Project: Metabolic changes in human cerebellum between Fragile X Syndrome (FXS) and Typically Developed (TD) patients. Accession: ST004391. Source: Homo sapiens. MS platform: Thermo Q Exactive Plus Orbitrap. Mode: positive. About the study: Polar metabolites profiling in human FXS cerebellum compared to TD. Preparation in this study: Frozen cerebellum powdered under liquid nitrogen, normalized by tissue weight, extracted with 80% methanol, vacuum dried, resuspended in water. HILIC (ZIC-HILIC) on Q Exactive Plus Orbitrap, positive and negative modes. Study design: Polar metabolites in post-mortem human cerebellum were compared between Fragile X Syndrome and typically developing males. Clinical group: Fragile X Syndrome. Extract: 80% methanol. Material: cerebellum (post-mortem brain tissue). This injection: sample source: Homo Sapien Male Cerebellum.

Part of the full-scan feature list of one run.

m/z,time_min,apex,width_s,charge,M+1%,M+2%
796.540,14.24,2.0e4,13,-,-,-
143.011,14.24,1.7e4,19,-,-,-
185.117,14.27,2.5e4,141,-,-,-
365.105,14.27,2.3e4,45,-,-,-
253.216,14.29,2.4e4,17,-,-,-
284.961,14.29,2.3e4,7,-,-,-
222.890,14.29,1.8e4,6,-,-,-
227.200,14.29,1.8e4,13,-,-,-
199.133,14.31,2.8e4,36,-,-,-
198.149,14.31,2.7e4,19,-,-,-
278.203,14.31,2.2e4,7,-,-,-
155.957,14.31,2.1e4,25,-,-,-
102.055,14.31,1.6e4,12,-,-,-
173.165,14.34,2.8e4,70,-,-,-
684.202,14.34,2.7e4,20,-,-,-
197.165,14.34,2.7e4,29,-,-,-
228.123,14.34,2.3e4,49,-,-,-
258.939,14.34,2.1e4,9,-,-,-
198.185,14.34,1.9e4,12,-,-,-
154.123,14.34,1.9e4,28,-,-,-
119.090,14.36,2.9e4,102,-,-,-
83.050,14.36,2.5e4,52,-,-,-
196.876,14.36,2.4e4,10,-,-,-
195.088,14.36,2.4e4,54,-,-,-
141.051,14.36,2.1e4,89,-,-,-
81.070,14.39,2.8e4,91,-,-,-
213.947,14.39,2.6e4,20,-,-,-
256.175,14.39,2.5e4,62,-,-,-
241.216,14.39,2.1e4,35,-,-,-
238.936,14.39,2.1e4,28,-,-,-
169.086,14.39,2.0e4,32,-,-,-
258.911,14.39,1.6e4,10,-,-,-
183.186,14.41,2.9e4,86,-,-,-
132.077,14.41,2.7e4,26,-,-,-
255.195,14.41,2.6e4,41,-,-,-
151.087,14.41,2.5e4,51,-,-,-
235.080,14.41,2.3e4,19,-,-,-
166.123,14.41,2.0e4,10,-,-,-
173.156,14.41,2.0e4,15,-,-,-
133.086,14.41,1.8e4,20,-,-,-
